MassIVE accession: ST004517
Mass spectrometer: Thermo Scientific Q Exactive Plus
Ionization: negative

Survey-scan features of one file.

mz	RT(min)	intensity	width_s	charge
190.072	1.54	3.2e5	5	1
302.033	1.54	2.3e5	11	-
157.051	1.55	6.5e5	18	1
213.088	1.55	2.8e5	5	1
294.094	1.55	1.2e5	6	-
313.163	1.56	2.0e5	7	1
188.093	1.56	1.0e5	5	-
259.094	1.57	7.7e4	9	-
582.252	1.58	9.1e4	6	1
190.018	1.58	7.8e4	6	-
228.099	1.59	9.2e4	6	-
144.067	1.60	3.9e5	6	1
292.140	1.60	3.6e5	12	1
298.152	1.60	1.6e5	5	1
215.140	1.60	1.5e5	5	-
259.130	1.61	7.1e5	5	1
133.051	1.61	6.5e5	5	1
276.018	1.61	4.1e5	8	1
181.037	1.61	3.4e5	5	-
361.107	1.61	3.1e5	5	1
242.013	1.61	2.9e5	39	-
205.065	1.61	2.6e5	6	1
281.099	1.61	1.6e5	8	1
406.105	1.61	1.2e5	6	1
369.115	1.61	1.2e5	5	-
198.075	1.61	1.1e5	6	-
240.052	1.61	1.1e5	48	-
491.194	1.61	1.0e5	5	1
355.136	1.61	1.0e5	6	-
207.088	1.61	9.9e4	30	-
253.120	1.61	7.4e4	15	-
88.988	1.63	8.3e5	17	-
205.036	1.63	6.0e5	8	1
216.088	1.63	4.6e5	5	1
218.104	1.63	4.2e5	31	1
284.026	1.63	1.9e5	9	-
216.034	1.63	9.8e4	5	-
212.057	1.63	9.1e4	10	-
173.009	1.63	8.7e4	6	-
153.032	1.64	6.3e5	5	1
147.066	1.64	4.9e5	9	1
214.072	1.64	4.1e5	6	1
200.057	1.64	2.6e5	8	1
329.085	1.64	1.1e5	6	-
275.010	1.64	8.0e4	11	-
125.036	1.66	6.8e5	7	1
215.104	1.66	2.0e5	7	1
301.104	1.66	1.7e5	8	1
213.052	1.66	1.4e5	6	-
273.109	1.67	7.4e4	8	-
83.050	1.68	7.4e4	7	-
273.146	1.71	3.2e5	13	1
194.049	1.71	2.8e5	6	-
276.073	1.71	2.3e5	7	1
601.163	1.71	1.5e5	6	1
186.077	1.71	8.6e4	9	-
243.049	1.71	7.8e4	10	-
201.125	1.73	2.6e5	6	1
238.084	1.73	1.0e5	10	-
213.125	1.73	1.0e5	8	1
210.089	1.73	9.7e4	15	1
174.956	1.73	8.4e4	64	-
138.056	1.74	1.4e5	8	1
244.046	1.74	8.7e4	6	1
145.051	1.76	1.5e5	15	1
188.093	1.77	1.1e5	6	-
138.020	1.78	2.2e5	8	1
633.189	1.79	1.7e5	6	1
357.142	1.79	9.5e4	6	1
340.151	1.79	8.8e4	7	-
163.061	1.80	3.3e5	3	-
184.062	1.80	5.9e5	7	1
219.078	1.81	2.0e5	7	1
525.146	1.82	1.1e5	6	1
163.061	1.83	6.1e5	3	1
112.986	1.83	4.7e5	10	-
187.109	1.83	4.2e5	21	1
197.057	1.87	1.8e5	7	1
378.116	1.87	8.6e4	7	1
315.120	1.88	3.3e5	7	1
88.988	1.89	7.4e5	14	-
103.042	1.89	1.2e5	2	-
495.170	1.90	5.7e5	6	1
478.180	1.90	2.1e5	6	1
378.138	1.90	1.3e5	7	1
298.152	1.90	6.3e5	7	1
392.120	1.90	9.0e4	7	1
356.194	1.91	1.2e5	4	1
302.052	1.91	1.0e5	7	1
267.074	1.91	8.1e4	8	-
171.028	1.91	7.6e4	6	-
181.037	1.92	3.1e5	7	1
202.965	1.92	1.3e5	6	-
160.008	1.92	8.4e4	6	-
210.973	1.92	7.4e4	6	-
303.084	1.93	1.8e5	35	1
346.126	1.93	1.6e5	9	1
320.074	1.93	8.9e4	7	-
257.078	1.93	7.6e4	9	-
114.056	1.95	1.7e5	7	-
